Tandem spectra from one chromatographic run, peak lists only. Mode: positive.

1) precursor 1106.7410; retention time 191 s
mz,intensity
347.209,1
601.354,1
745.526,1
959.638,1
1014.647,1
1089.580,1
1106.747,100

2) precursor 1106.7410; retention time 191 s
mz,intensity
308.192,2
536.307,1
579.304,1
614.373,1
643.386,1
655.377,1
683.393,1
745.527,1
811.547,1
838.457,1
959.672,1
960.710,1
1088.728,1
1106.752,100

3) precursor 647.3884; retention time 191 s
mz,intensity
311.287,3
333.210,5
502.357,2
603.911,3
630.401,1
633.453,5
644.825,1
647.391,100

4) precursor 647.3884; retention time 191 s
mz,intensity
190.117,4
391.156,2
393.230,2
566.321,4
647.388,100

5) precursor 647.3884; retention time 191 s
mz,intensity
83.049,19
86.095,67
100.109,72
105.066,94
111.046,61
159.119,64
179.059,24
249.111,45
250.110,32
268.148,98
391.148,56
392.169,32
527.322,28
528.329,100

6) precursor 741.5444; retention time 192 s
mz,intensity
99.079,1
628.473,1
727.453,1
737.732,1
741.549,100

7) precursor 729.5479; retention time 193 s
mz,intensity
352.225,2
419.330,3
471.389,4
517.396,13
518.402,5
570.459,4
570.477,3
571.458,4
598.450,2
616.468,38
617.472,18
618.469,4
685.526,3
729.554,100

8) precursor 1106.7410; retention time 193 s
mz,intensity
447.288,1
751.402,1
896.669,1
959.649,2
1037.443,1
1060.531,1
1101.139,2
1101.830,1
1106.744,100

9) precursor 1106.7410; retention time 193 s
mz,intensity
351.181,2
652.576,1
716.408,3
828.588,3
846.573,1
868.662,1
960.721,1
1080.728,1
1100.554,3
1102.286,1
1106.747,100

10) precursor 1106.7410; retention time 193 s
mz,intensity
350.223,5
515.368,3
517.277,3
534.339,7
535.299,2
752.445,3
802.575,3
846.606,6
901.578,3
958.717,4
1030.704,4
1084.871,3
1089.743,6
1106.740,100

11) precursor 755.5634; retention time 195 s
mz,intensity
286.683,1
543.398,1
543.431,1
642.488,2
755.567,100

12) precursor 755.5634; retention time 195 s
mz,intensity
253.149,2
497.401,2
543.416,6
544.416,3
596.479,5
597.474,2
598.457,2
624.459,1
642.484,18
643.484,10
644.492,4
645.494,2
711.529,1
755.566,100

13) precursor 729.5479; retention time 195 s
mz,intensity
231.159,2
456.922,2
503.413,8
570.466,1
592.496,2
616.457,2
632.443,1
654.455,3
705.586,3
729.551,100

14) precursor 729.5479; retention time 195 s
mz,intensity
72.081,21
352.218,5
374.294,6
418.320,5
475.416,7
517.388,9
570.484,5
571.458,5
598.453,6
615.475,8
616.462,26
617.459,11
618.490,6
729.545,100

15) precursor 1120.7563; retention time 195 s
mz,intensity
233.124,1
515.278,1
601.186,1
1102.739,1
1116.059,1
1120.764,100

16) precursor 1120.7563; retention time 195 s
mz,intensity
265.273,1
336.153,1
516.306,1
838.428,1
859.695,1
928.658,1
1115.855,1
1118.937,1
1120.759,100

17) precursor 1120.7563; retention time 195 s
mz,intensity
86.098,3
265.116,2
355.165,2
516.389,2
601.044,2
614.468,1
628.359,2
630.375,2
683.381,3
829.625,2
853.462,3
956.666,2
989.219,2
1120.759,100

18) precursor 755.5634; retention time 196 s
mz,intensity
231.159,5
285.182,2
330.255,1
418.005,1
497.397,2
529.437,1
543.407,2
596.482,1
600.508,4
642.474,1
643.487,1
675.455,2
751.474,1
755.564,100

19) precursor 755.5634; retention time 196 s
mz,intensity
72.086,5
86.095,6
224.101,4
349.230,6
468.192,6
484.385,4
543.408,17
544.402,3
596.470,6
642.483,26
643.475,12
643.507,6
739.535,4
755.567,100

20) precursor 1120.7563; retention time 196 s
mz,intensity
476.066,1
1002.822,1
1030.928,2
1114.605,1
1115.641,1
1120.763,100

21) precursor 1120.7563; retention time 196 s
mz,intensity
516.318,1
824.445,1
973.683,1
979.156,1
1076.746,1
1120.763,100

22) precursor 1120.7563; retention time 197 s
mz,intensity
99.079,1
582.312,1
713.551,1
736.415,1
760.442,1
773.554,1
816.567,1
839.452,1
852.474,1
910.675,1
973.686,1
1028.220,1
1076.743,1
1120.761,100

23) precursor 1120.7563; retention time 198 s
mz,intensity
61.081,1
764.118,1
929.671,1
973.669,1
974.705,1
1114.778,1
1114.839,1
1117.457,1
1118.940,1
1120.762,100

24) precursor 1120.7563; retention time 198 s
mz,intensity
504.275,2
543.418,1
601.323,1
647.365,2
670.363,5
674.503,2
714.349,3
796.581,2
798.554,2
837.531,2
853.506,1
1102.732,2
1113.844,1
1120.758,100

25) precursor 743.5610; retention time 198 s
mz,intensity
126.104,1
517.435,1
531.418,1
535.451,1
630.469,1
630.514,1
658.421,1
700.356,1
743.565,100

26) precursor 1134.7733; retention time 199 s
mz,intensity
614.338,1
987.709,1
1130.440,1
1134.780,100

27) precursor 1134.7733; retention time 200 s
mz,intensity
304.194,1
430.239,1
661.384,1
897.683,1
921.180,1
955.776,1
957.691,1
987.713,1
1128.627,1
1134.777,100

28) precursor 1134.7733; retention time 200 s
mz,intensity
219.113,1
332.206,1
987.722,1
1092.744,1
1119.201,1
1134.780,100

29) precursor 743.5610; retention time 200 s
mz,intensity
199.144,1
231.166,3
284.202,2
330.243,1
414.246,1
450.300,2
517.439,2
531.411,1
630.500,1
739.228,1
743.565,100

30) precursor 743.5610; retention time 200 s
mz,intensity
72.081,2
99.082,2
154.079,1
185.126,2
231.166,7
251.146,2
316.221,2
330.235,2
517.435,3
531.434,2
531.456,3
630.479,6
634.514,3
743.563,100

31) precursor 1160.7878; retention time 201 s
mz,intensity
441.901,5
614.691,1
644.272,1
804.556,3
974.177,1
1013.707,2
1014.824,1
1016.708,1
1086.465,1
1153.330,1
1160.793,100

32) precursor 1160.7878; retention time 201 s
mz,intensity
758.575,1
799.589,1
837.615,1
867.987,1
923.392,1
925.394,1
967.698,1
1154.022,1
1154.703,1
1160.791,100

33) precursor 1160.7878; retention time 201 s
mz,intensity
314.187,1
461.271,2
534.283,2
627.344,1
665.365,2
802.550,1
872.630,2
923.817,1
1013.701,2
1014.715,1
1014.766,2
1088.894,1
1142.761,1
1160.788,100

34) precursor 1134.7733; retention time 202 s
mz,intensity
146.939,1
208.100,1
424.235,2
938.610,1
1129.569,1
1134.777,100

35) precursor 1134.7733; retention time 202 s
mz,intensity
209.226,2
240.853,4
362.197,1
382.191,2
516.915,1
564.848,2
683.387,1
829.629,1
987.723,1
1108.677,1
1126.594,1
1129.846,1
1130.440,1
1134.775,100

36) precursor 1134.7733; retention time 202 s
mz,intensity
234.176,5
310.173,2
323.210,3
369.262,2
533.304,2
626.897,2
643.396,2
661.389,3
818.511,2
987.700,4
1090.755,2
1104.504,3
1116.740,3
1134.772,100

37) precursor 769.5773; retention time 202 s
mz,intensity
514.825,1
657.522,1
660.541,5
699.049,2
764.901,3
765.150,1
769.575,100

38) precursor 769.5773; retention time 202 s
mz,intensity
222.014,3
312.353,2
330.231,2
370.969,3
656.484,6
656.521,5
766.882,3
769.573,100

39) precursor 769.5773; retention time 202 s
mz,intensity
251.135,4
511.419,4
555.452,9
558.423,7
571.434,6
614.469,5
638.483,5
656.495,16
657.492,18
660.470,4
670.514,11
725.581,6
739.572,5
769.576,100

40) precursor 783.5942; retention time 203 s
mz,intensity
670.508,1
783.601,100

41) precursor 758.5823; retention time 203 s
mz,intensity
72.080,1
231.166,10
330.230,3
330.256,2
531.451,9
563.469,4
630.507,2
630.567,1
645.477,2
645.524,2
648.520,2
648.555,2
708.733,1
758.586,100

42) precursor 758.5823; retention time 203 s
mz,intensity
72.080,89
82.073,4
171.147,10
172.152,5
199.142,8
231.172,5
432.382,12
503.460,6
531.444,4
546.431,8
599.501,9
645.502,16
646.498,9
758.585,100

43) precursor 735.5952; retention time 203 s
mz,intensity
72.081,21
171.149,2
199.141,7
231.165,9
286.205,7
330.243,7
331.244,4
505.436,20
506.441,10
524.442,2
622.519,10
623.508,5
624.512,4
735.598,100

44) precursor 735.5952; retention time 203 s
mz,intensity
55.052,15
72.081,100
73.085,17
231.170,54
330.237,27
505.435,87
506.437,45
523.444,10
604.499,16
605.505,9
622.516,23
623.516,18
636.530,14
735.602,28

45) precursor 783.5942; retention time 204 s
mz,intensity
670.503,1
670.540,1
783.599,100

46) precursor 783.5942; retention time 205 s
mz,intensity
253.155,1
525.442,1
557.471,1
625.448,1
670.514,2
671.479,1
783.598,100

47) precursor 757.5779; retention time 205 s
mz,intensity
199.147,2
231.164,2
330.230,1
349.257,1
531.457,4
542.762,1
563.466,2
648.520,1
657.987,1
757.580,100

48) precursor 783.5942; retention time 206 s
mz,intensity
199.137,1
561.793,1
625.506,1
670.518,1
783.600,100

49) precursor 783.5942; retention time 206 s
mz,intensity
72.078,2
86.097,2
231.170,2
352.213,2
571.442,3
572.442,2
624.507,5
625.502,3
670.514,15
671.518,4
672.515,3
739.565,1
741.569,2
783.602,100

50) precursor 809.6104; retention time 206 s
mz,intensity
152.068,3
661.038,1
783.693,2
807.254,2
807.834,2
809.613,100

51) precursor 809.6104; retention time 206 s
mz,intensity
140.068,1
200.981,2
552.452,1
597.454,1
634.532,2
638.624,1
696.557,1
802.095,1
805.281,1
809.613,100

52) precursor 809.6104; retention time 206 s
mz,intensity
327.292,3
352.215,3
579.445,3
597.446,4
651.534,4
696.522,11
697.537,5
697.727,3
698.539,5
764.591,3
765.593,4
766.575,4
767.871,3
809.614,100

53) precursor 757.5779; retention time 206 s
mz,intensity
231.175,2
275.129,1
330.235,1
431.074,1
531.459,1
545.413,1
598.511,2
644.511,2
648.527,1
657.460,1
757.581,100

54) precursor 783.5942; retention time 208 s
mz,intensity
378.231,2
396.166,3
428.374,2
455.385,3
472.370,2
525.462,2
571.442,4
585.455,4
624.502,6
628.909,2
670.512,17
670.872,2
671.508,14
783.597,100

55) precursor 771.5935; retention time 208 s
mz,intensity
658.516,1
771.599,100

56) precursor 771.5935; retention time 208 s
mz,intensity
545.473,1
658.510,2
659.508,1
662.545,1
771.599,100

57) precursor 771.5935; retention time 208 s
mz,intensity
72.080,1
231.170,1
265.149,2
352.232,1
513.433,1
514.437,1
559.447,4
560.440,1
612.504,4
658.512,19
659.513,9
660.512,2
727.577,2
771.598,100

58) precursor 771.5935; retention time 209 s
mz,intensity
279.135,3
545.460,2
644.509,3
659.511,6
727.566,1
747.631,1
771.599,100

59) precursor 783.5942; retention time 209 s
mz,intensity
545.176,1
557.476,1
670.507,2
671.501,1
778.893,1
783.599,100

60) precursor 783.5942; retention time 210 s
mz,intensity
292.221,1
375.903,1
453.380,1
463.513,1
494.299,2
557.458,2
611.489,1
624.488,1
624.529,1
670.509,3
671.541,2
674.531,1
759.651,1
783.598,100

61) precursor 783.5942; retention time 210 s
mz,intensity
283.259,3
286.146,3
458.399,4
525.445,3
571.445,7
572.460,3
624.492,4
625.507,5
669.529,3
670.507,22
671.514,13
672.521,7
739.582,3
783.596,100

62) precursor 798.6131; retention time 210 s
mz,intensity
72.081,4
221.099,3
325.285,4
585.468,2
600.484,5
639.546,3
640.514,7
668.527,3
684.543,3
685.529,18
686.541,6
688.532,2
782.532,3
798.612,100

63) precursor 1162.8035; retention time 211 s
mz,intensity
418.161,1
516.302,1
1122.017,1
1134.828,1
1162.811,100

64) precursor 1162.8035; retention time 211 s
mz,intensity
536.315,1
545.047,1
764.426,1
841.664,1
1015.712,2
1016.776,1
1118.792,1
1155.899,1
1156.633,1
1162.809,100

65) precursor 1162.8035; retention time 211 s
mz,intensity
323.161,1
379.185,1
415.224,1
431.251,1
505.368,1
535.487,1
631.366,1
656.521,1
840.661,1
856.617,1
969.721,1
1016.746,1
1144.796,1
1162.808,100

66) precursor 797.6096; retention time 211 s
mz,intensity
87.043,3
226.064,1
316.215,2
331.784,1
684.520,1
685.519,1
734.771,1
797.610,100

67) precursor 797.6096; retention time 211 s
mz,intensity
231.171,1
253.152,1
307.258,1
312.223,1
330.243,2
352.218,1
557.484,1
586.453,1
638.511,1
666.503,1
684.523,2
685.526,1
754.591,2
797.614,100

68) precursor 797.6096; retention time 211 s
mz,intensity
181.092,2
516.326,2
539.453,3
567.465,1
585.461,4
586.456,3
599.464,2
638.522,3
652.532,1
684.530,14
685.530,8
732.520,2
768.617,2
797.613,100

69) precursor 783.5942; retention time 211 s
mz,intensity
239.129,2
330.261,2
472.365,1
526.456,1
529.395,1
557.468,1
571.442,1
656.521,1
671.526,1
740.588,1
780.792,1
783.598,100

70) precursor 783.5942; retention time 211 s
mz,intensity
72.080,5
207.142,3
458.395,6
525.423,3
557.466,4
571.440,10
573.444,3
611.562,3
624.510,6
625.505,3
670.510,12
671.524,10
672.534,8
783.596,100

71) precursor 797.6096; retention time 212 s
mz,intensity
253.149,1
585.452,1
623.544,1
684.516,1
685.521,1
767.878,1
797.610,100

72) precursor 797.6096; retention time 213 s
mz,intensity
72.081,3
89.009,1
205.128,3
327.020,1
364.174,2
469.405,1
571.486,1
582.451,1
585.453,1
684.527,1
699.543,1
753.562,1
792.902,1
797.615,100

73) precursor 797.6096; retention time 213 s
mz,intensity
515.360,3
539.461,3
581.454,3
585.457,3
586.461,4
638.510,7
652.516,3
667.508,4
684.525,16
685.519,7
685.546,7
686.523,3
768.582,4
797.613,100

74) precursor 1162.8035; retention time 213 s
mz,intensity
575.349,1
785.616,1
920.702,1
1015.731,2
1090.215,5
1148.904,3
1153.317,1
1155.761,1
1155.866,2
1155.961,2
1156.784,1
1157.489,2
1157.807,1
1162.805,100

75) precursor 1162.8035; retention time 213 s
mz,intensity
105.067,4
239.165,8
251.162,5
293.070,4
421.287,4
516.279,7
657.438,4
661.390,5
748.445,5
815.546,4
902.658,4
1015.741,6
1098.889,4
1162.802,100

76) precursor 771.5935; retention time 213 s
mz,intensity
231.172,7
239.129,2
302.205,13
644.531,5
658.495,1
716.787,2
766.700,1
767.427,3
771.594,100

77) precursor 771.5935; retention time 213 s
mz,intensity
231.169,31
312.216,9
326.033,8
449.220,4
545.452,11
559.440,6
559.488,6
563.470,11
577.496,8
634.552,3
644.540,4
662.561,11
728.106,14
771.599,100

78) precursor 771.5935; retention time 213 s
mz,intensity
72.082,12
86.095,12
231.174,18
338.200,5
371.250,13
477.260,10
559.461,5
573.451,8
612.514,6
658.505,8
659.521,16
660.486,6
741.557,9
771.596,100

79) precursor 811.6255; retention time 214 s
mz,intensity
698.539,1
811.631,100

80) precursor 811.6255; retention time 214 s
mz,intensity
265.145,1
652.539,1
698.534,1
811.631,100

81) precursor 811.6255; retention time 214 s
mz,intensity
264.173,1
353.218,1
456.386,1
500.398,1
500.422,1
553.473,1
599.472,3
600.483,1
652.535,3
652.557,3
698.545,14
699.556,4
767.598,2
811.629,100

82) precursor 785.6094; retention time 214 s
mz,intensity
330.249,1
559.478,3
559.500,2
573.443,1
672.511,1
676.559,1
785.613,100

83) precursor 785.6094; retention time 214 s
mz,intensity
72.079,1
140.065,1
231.173,3
458.421,1
554.468,1
559.473,3
573.475,1
626.512,1
658.551,1
672.535,2
676.557,1
785.614,100

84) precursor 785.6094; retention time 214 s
mz,intensity
55.056,3
72.081,17
231.172,2
474.384,3
531.501,2
555.454,2
559.474,2
573.461,10
574.462,5
626.533,2
672.530,17
673.530,6
674.518,1
785.615,100

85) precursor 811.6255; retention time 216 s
mz,intensity
322.901,1
599.473,1
638.813,1
698.537,1
811.629,100

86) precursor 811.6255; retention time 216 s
mz,intensity
72.081,1
599.470,1
680.533,1
698.533,2
699.534,1
811.630,100

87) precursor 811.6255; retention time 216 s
mz,intensity
239.131,1
352.211,1
420.811,1
554.467,1
580.474,1
599.487,3
652.535,3
653.534,1
654.519,1
698.540,13
699.548,5
699.579,3
769.159,1
811.629,100

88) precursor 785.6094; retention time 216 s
mz,intensity
231.173,1
330.232,1
413.261,1
527.439,1
557.410,1
559.478,9
672.531,1
676.553,1
761.660,1
775.652,1
782.395,1
785.610,100

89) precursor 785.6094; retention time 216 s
mz,intensity
72.080,4
87.041,1
231.173,4
312.252,1
527.441,1
559.477,5
573.467,2
577.483,1
591.495,1
626.503,2
676.567,2
715.375,1
761.662,2
785.612,100

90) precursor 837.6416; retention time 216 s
mz,intensity
200.124,1
724.555,1
837.646,100

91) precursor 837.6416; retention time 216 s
mz,intensity
625.480,1
724.563,1
837.646,100

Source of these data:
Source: Antarctic bacteria
MS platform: Agilent QTOF
Medium: YEME
Treatment: untreated control
Study: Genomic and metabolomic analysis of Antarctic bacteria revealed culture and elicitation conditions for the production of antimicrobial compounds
